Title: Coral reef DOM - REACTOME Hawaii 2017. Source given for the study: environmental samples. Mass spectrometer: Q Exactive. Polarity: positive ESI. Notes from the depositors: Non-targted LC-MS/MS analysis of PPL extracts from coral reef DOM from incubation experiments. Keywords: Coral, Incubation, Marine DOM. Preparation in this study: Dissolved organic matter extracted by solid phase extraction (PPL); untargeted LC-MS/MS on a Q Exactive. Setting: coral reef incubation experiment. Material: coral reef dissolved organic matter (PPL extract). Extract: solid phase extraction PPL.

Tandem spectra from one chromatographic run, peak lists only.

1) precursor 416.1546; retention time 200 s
{89.060, 29}
{117.055, 10}
{133.086, 35}
{217.086, 10}
{227.107, 9}
{229.085, 18}
{229.122, 9}
{233.081, 9}
{239.149, 10}
{243.101, 19}
{245.116, 10}
{247.097, 21}
{255.101, 17}
{261.112, 22}
{271.096, 24}
{289.107, 34}
{293.102, 19}
{299.089, 19}
{303.085, 19}
{307.117, 31}
{317.101, 48}
{317.139, 28}
{321.097, 18}
{335.075, 15}
{335.112, 51}
{335.149, 20}
{345.097, 22}
{345.135, 17}
{353.085, 10}
{353.123, 42}
{363.108, 73}
{363.145, 25}
{381.117, 100}
{381.148, 13}
{398.145, 9}
{399.126, 39}

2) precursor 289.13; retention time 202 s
{127.039, 9}
{225.102, 5}
{245.129, 20}
{257.127, 10}
{271.107, 100}
{271.143, 9}

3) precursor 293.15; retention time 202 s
{101.060, 3}
{110.060, 3}
{122.060, 2}
{124.076, 3}
{136.076, 4}
{138.091, 4}
{145.101, 3}
{147.081, 2}
{158.060, 2}
{159.080, 3}
{159.117, 3}
{161.095, 2}
{162.091, 3}
{173.096, 3}
{187.112, 3}
{203.106, 1}
{230.117, 4}
{231.150, 2}
{233.130, 7}
{247.144, 6}
{248.129, 4}
{249.122, 2}
{249.160, 2}
{257.126, 4}
{258.112, 4}
{261.087, 4}
{261.123, 8}
{275.102, 8}
{275.139, 36}
{276.123, 6}
{293.150, 100}

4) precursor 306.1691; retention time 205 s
{96.081, 9}
{129.018, 1}
{158.081, 1}
{173.060, 2}
{205.086, 1}
{228.102, 2}
{228.138, 7}
{256.133, 8}
{260.165, 4}
{274.144, 22}
{288.124, 2}
{288.159, 13}
{306.170, 100}

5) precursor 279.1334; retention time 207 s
{145.101, 5}
{149.023, 16}
{159.081, 4}
{163.087, 78}
{173.096, 4}
{187.112, 4}
{203.118, 4}
{215.107, 5}
{216.102, 7}
{218.118, 5}
{219.058, 10}
{229.097, 13}
{230.081, 31}
{233.132, 10}
{234.113, 13}
{235.144, 4}
{247.108, 29}
{248.092, 61}
{261.086, 5}
{261.122, 24}
{261.159, 7}
{262.108, 7}
{279.133, 100}

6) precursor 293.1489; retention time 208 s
{101.060, 4}
{105.070, 2}
{107.086, 2}
{124.076, 2}
{136.076, 2}
{138.091, 2}
{145.101, 2}
{150.092, 3}
{159.117, 3}
{162.091, 7}
{165.055, 2}
{176.107, 2}
{187.075, 2}
{187.112, 2}
{202.123, 2}
{204.138, 2}
{205.098, 2}
{205.122, 2}
{215.106, 2}
{229.086, 2}
{229.136, 5}
{230.117, 3}
{233.129, 16}
{234.113, 6}
{247.145, 11}
{248.128, 5}
{249.122, 2}
{249.161, 3}
{257.128, 3}
{258.112, 4}
{261.123, 9}
{275.103, 4}
{275.139, 43}
{276.122, 9}
{293.149, 100}

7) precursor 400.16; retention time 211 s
{147.080, 14}
{201.091, 15}
{213.092, 16}
{215.107, 15}
{217.088, 10}
{227.107, 13}
{229.086, 15}
{231.102, 20}
{245.117, 14}
{255.101, 17}
{259.096, 16}
{273.112, 22}
{277.107, 16}
{291.122, 19}
{301.073, 10}
{301.107, 39}
{301.143, 18}
{303.121, 14}
{305.102, 26}
{318.102, 15}
{319.081, 14}
{319.118, 50}
{319.153, 15}
{329.102, 26}
{336.109, 14}
{337.093, 13}
{337.128, 41}
{347.075, 14}
{347.113, 66}
{347.149, 23}
{364.102, 11}
{365.086, 18}
{365.124, 100}
{365.161, 10}
{382.113, 15}
{383.133, 53}

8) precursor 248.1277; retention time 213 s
{121.101, 1}
{147.117, 3}
{149.133, 1}
{188.107, 2}
{202.122, 3}
{202.159, 1}
{213.112, 1}
{220.132, 1}
{230.080, 1}
{230.117, 4}
{230.136, 1}
{230.155, 1}
{248.128, 100}

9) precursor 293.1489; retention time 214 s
{119.085, 2}
{124.076, 2}
{134.080, 4}
{136.076, 3}
{138.091, 2}
{145.101, 2}
{159.080, 2}
{160.076, 2}
{161.132, 1}
{173.096, 3}
{174.091, 2}
{176.107, 2}
{177.102, 4}
{187.075, 1}
{187.111, 3}
{190.086, 3}
{201.090, 1}
{201.127, 2}
{202.123, 3}
{204.102, 3}
{204.139, 3}
{205.086, 2}
{216.102, 4}
{217.110, 1}
{229.122, 3}
{232.134, 3}
{234.112, 2}
{247.107, 3}
{247.146, 8}
{248.128, 9}
{261.124, 12}
{275.102, 8}
{275.138, 31}
{275.170, 2}
{276.123, 5}
{293.149, 100}

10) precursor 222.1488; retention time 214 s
{79.054, 3}
{80.050, 3}
{82.065, 2}
{91.054, 1}
{97.028, 1}
{99.044, 6}
{105.070, 2}
{106.065, 5}
{107.085, 2}
{108.081, 14}
{110.096, 2}
{122.097, 6}
{124.112, 2}
{133.065, 1}
{150.091, 25}
{162.055, 2}
{162.091, 2}
{163.075, 3}
{176.071, 3}
{176.106, 3}
{176.143, 3}
{179.107, 6}
{190.086, 4}
{194.117, 3}
{194.154, 5}
{204.065, 4}
{204.102, 9}
{204.138, 13}
{205.123, 3}
{222.149, 100}

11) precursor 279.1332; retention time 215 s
{87.044, 3}
{103.039, 2}
{124.076, 4}
{149.024, 7}
{161.096, 2}
{173.096, 3}
{219.057, 4}
{229.097, 11}
{233.132, 5}
{234.112, 4}
{243.115, 3}
{244.096, 2}
{247.108, 19}
{251.138, 4}
{261.083, 2}
{261.123, 50}
{262.107, 5}
{279.134, 100}

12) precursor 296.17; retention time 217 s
{87.044, 34}
{89.060, 47}
{103.039, 100}
{103.075, 8}
{117.091, 4}
{131.070, 29}
{133.086, 18}
{147.065, 13}
{163.097, 7}
{175.097, 13}
{177.112, 14}
{191.091, 9}
{224.091, 4}
{250.108, 4}
{251.149, 12}
{251.185, 4}
{269.160, 8}
{278.102, 8}
{278.139, 9}
{279.144, 28}

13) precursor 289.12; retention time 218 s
{198.113, 8}
{257.128, 8}
{271.107, 100}
{289.118, 47}

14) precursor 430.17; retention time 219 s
{86.096, 10}
{87.044, 25}
{89.060, 20}
{103.039, 20}
{133.086, 21}
{153.054, 18}
{163.076, 16}
{217.086, 21}
{229.086, 11}
{243.102, 17}
{261.077, 10}
{261.110, 10}
{271.095, 22}
{285.112, 20}
{287.128, 10}
{289.107, 22}
{303.121, 28}
{313.106, 22}
{315.120, 10}
{317.101, 27}
{321.100, 12}
{331.117, 60}
{331.153, 9}
{335.111, 24}
{349.091, 25}
{349.129, 53}
{359.112, 41}
{359.146, 11}
{363.108, 10}
{367.101, 22}
{367.140, 50}
{377.122, 72}
{377.160, 12}
{395.094, 16}
{395.134, 100}
{413.147, 40}

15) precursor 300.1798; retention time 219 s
{86.096, 6}
{87.044, 10}
{136.039, 4}
{151.039, 4}
{180.138, 4}
{190.123, 5}
{208.133, 9}
{268.154, 100}
{282.170, 4}
{300.181, 55}

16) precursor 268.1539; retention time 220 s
{81.070, 3}
{86.097, 7}
{105.070, 1}
{109.052, 4}
{109.065, 2}
{116.107, 7}
{123.068, 3}
{136.039, 7}
{138.055, 2}
{138.091, 2}
{151.039, 8}
{153.054, 2}
{162.128, 3}
{176.071, 2}
{176.108, 3}
{180.138, 10}
{190.122, 6}
{194.117, 1}
{204.103, 2}
{208.097, 2}
{208.133, 12}
{208.170, 1}
{209.141, 4}
{218.118, 2}
{222.113, 3}
{222.149, 2}
{232.133, 3}
{236.092, 2}
{236.129, 3}
{249.971, 2}
{250.061, 4}
{250.108, 6}
{250.142, 3}
{250.180, 2}
{251.139, 3}
{268.155, 100}

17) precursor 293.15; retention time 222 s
{95.049, 5}
{124.076, 7}
{131.086, 3}
{136.075, 7}
{138.091, 5}
{152.071, 4}
{157.101, 4}
{159.117, 5}
{169.102, 4}
{173.096, 4}
{176.107, 3}
{187.112, 5}
{201.091, 3}
{201.128, 4}
{202.123, 8}
{204.102, 3}
{204.138, 4}
{206.104, 3}
{213.091, 7}
{216.102, 11}
{219.102, 3}
{229.087, 3}
{230.118, 5}
{231.102, 4}
{233.128, 5}
{234.113, 5}
{244.097, 4}
{247.096, 5}
{247.143, 8}
{248.128, 20}
{258.112, 3}
{261.124, 15}
{275.102, 7}
{275.138, 23}
{276.123, 11}
{293.150, 100}

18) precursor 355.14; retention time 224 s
{157.102, 32}
{161.096, 34}
{173.096, 33}
{175.076, 36}
{175.112, 31}
{177.091, 35}
{185.096, 37}
{187.112, 31}
{189.091, 40}
{191.107, 31}
{201.128, 33}
{203.070, 32}
{203.106, 50}
{205.086, 29}
{213.091, 31}
{227.107, 43}
{229.122, 31}
{231.101, 63}
{245.080, 32}
{245.116, 56}
{273.112, 59}
{277.106, 46}
{291.087, 44}
{291.123, 97}
{292.119, 44}
{301.107, 44}
{309.098, 41}
{309.136, 41}
{310.130, 41}
{319.118, 97}
{320.115, 30}
{323.123, 33}
{337.093, 31}
{337.133, 100}
{338.125, 64}
{355.141, 62}

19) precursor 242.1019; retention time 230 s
{136.076, 5}
{164.071, 7}
{182.081, 22}
{192.065, 26}
{210.076, 100}

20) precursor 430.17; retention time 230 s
{99.044, 29}
{189.091, 18}
{191.070, 21}
{208.098, 17}
{229.086, 19}
{251.186, 23}
{257.117, 17}
{271.097, 18}
{275.091, 15}
{285.111, 22}
{287.127, 17}
{289.107, 25}
{303.122, 34}
{313.106, 21}
{313.139, 11}
{315.122, 15}
{317.103, 23}
{321.098, 18}
{321.134, 24}
{331.117, 39}
{331.152, 10}
{333.132, 16}
{335.112, 22}
{349.092, 16}
{349.128, 66}
{359.110, 35}
{367.101, 16}
{367.140, 38}
{369.180, 18}
{377.084, 11}
{377.123, 72}
{377.160, 18}
{395.096, 14}
{395.133, 100}
{395.168, 12}
{413.146, 37}

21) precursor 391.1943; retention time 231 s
{149.023, 13}
{229.141, 27}
{327.125, 1}
{345.135, 1}
{373.134, 3}
{391.193, 100}

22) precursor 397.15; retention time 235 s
{123.081, 27}
{145.102, 27}
{157.101, 37}
{159.080, 34}
{185.097, 34}
{199.111, 33}
{201.091, 33}
{203.107, 39}
{213.090, 37}
{215.106, 39}
{227.107, 43}
{229.122, 30}
{231.102, 31}
{241.122, 34}
{243.101, 29}
{255.102, 33}
{259.095, 41}
{269.118, 38}
{273.111, 48}
{287.091, 36}
{287.128, 50}
{289.107, 27}
{301.107, 35}
{305.102, 28}
{315.122, 83}
{319.121, 31}
{333.097, 35}
{333.134, 100}
{343.118, 45}
{347.121, 28}
{351.106, 35}
{351.147, 36}
{361.130, 71}
{379.104, 26}
{379.145, 76}
{397.152, 87}

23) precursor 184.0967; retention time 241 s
{110.060, 7}
{124.076, 100}
{138.091, 24}
{166.086, 26}
{184.097, 56}

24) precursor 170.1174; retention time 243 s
{79.054, 42}
{81.070, 13}
{83.086, 60}
{86.060, 11}
{93.070, 19}
{97.101, 100}
{100.076, 6}
{100.112, 12}
{107.085, 94}
{109.101, 10}
{111.080, 5}
{117.070, 4}
{124.112, 50}
{125.096, 97}
{135.080, 44}
{142.123, 33}
{152.016, 12}
{152.107, 12}
{153.091, 18}
{170.118, 69}

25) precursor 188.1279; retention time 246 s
{79.054, 7}
{83.086, 12}
{93.070, 5}
{97.101, 26}
{107.085, 32}
{118.086, 4}
{124.112, 14}
{125.096, 38}
{135.080, 26}
{142.123, 20}
{152.107, 10}
{153.091, 20}
{170.118, 100}

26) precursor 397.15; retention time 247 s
{135.081, 33}
{173.097, 42}
{177.091, 33}
{185.096, 40}
{187.075, 34}
{189.092, 45}
{199.112, 37}
{213.091, 33}
{215.107, 39}
{227.107, 57}
{229.123, 34}
{231.101, 38}
{241.086, 33}
{241.123, 40}
{245.117, 35}
{255.103, 40}
{259.096, 37}
{269.117, 41}
{271.132, 36}
{273.112, 49}
{287.092, 36}
{287.128, 64}
{291.124, 39}
{297.111, 53}
{301.109, 42}
{305.138, 34}
{315.122, 95}
{319.119, 35}
{333.096, 49}
{333.134, 100}
{343.118, 45}
{351.147, 48}
{361.130, 90}
{379.143, 86}
{380.136, 34}
{397.152, 90}

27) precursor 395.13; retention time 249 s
{109.065, 23}
{157.101, 23}
{171.117, 19}
{173.096, 25}
{187.112, 19}
{197.096, 23}
{201.091, 21}
{211.112, 23}
{215.107, 25}
{225.091, 20}
{227.107, 27}
{229.123, 20}
{243.100, 30}
{267.102, 20}
{269.116, 25}
{271.096, 29}
{285.112, 43}
{287.128, 22}
{289.107, 33}
{299.092, 19}
{299.127, 25}
{303.123, 30}
{313.107, 31}
{313.143, 24}
{313.198, 23}
{317.102, 20}
{331.118, 61}
{331.154, 27}
{335.113, 21}
{341.139, 19}
{349.124, 37}
{359.111, 51}
{359.154, 40}
{377.122, 55}
{377.172, 40}
{395.134, 100}

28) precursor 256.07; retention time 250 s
{75.000, 15}
{92.026, 53}
{165.055, 100}

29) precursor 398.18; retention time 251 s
{177.091, 17}
{185.096, 17}
{187.111, 17}
{189.091, 19}
{215.107, 20}
{227.108, 18}
{229.123, 16}
{231.101, 19}
{245.117, 21}
{257.119, 16}
{271.133, 19}
{274.111, 21}
{288.126, 16}
{289.107, 29}
{299.092, 19}
{299.128, 38}
{316.123, 21}
{317.102, 41}
{317.138, 62}
{320.115, 18}
{321.098, 16}
{327.122, 31}
{334.131, 33}
{335.115, 41}
{335.150, 37}
{345.096, 35}
{345.134, 55}
{352.142, 18}
{362.127, 30}
{363.107, 68}
{363.145, 100}
{366.118, 16}
{380.132, 72}
{380.178, 14}
{381.111, 53}
{381.160, 49}

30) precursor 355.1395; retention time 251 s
{89.060, 59}
{109.065, 29}
{131.086, 31}
{133.086, 44}
{145.101, 35}
{147.081, 45}
{157.101, 34}
{159.081, 41}
{161.096, 28}
{175.076, 32}
{175.112, 47}
{185.096, 29}
{189.091, 42}
{201.091, 32}
{203.107, 47}
{213.091, 30}
{217.086, 33}
{217.123, 36}
{227.108, 41}
{229.123, 28}
{231.102, 64}
{245.117, 43}
{259.096, 32}
{263.127, 41}
{273.112, 77}
{277.105, 37}
{291.087, 28}
{291.123, 93}
{292.121, 29}
{295.120, 28}
{301.106, 42}
{309.134, 56}
{319.118, 87}
{337.129, 100}
{338.126, 38}
{355.138, 59}
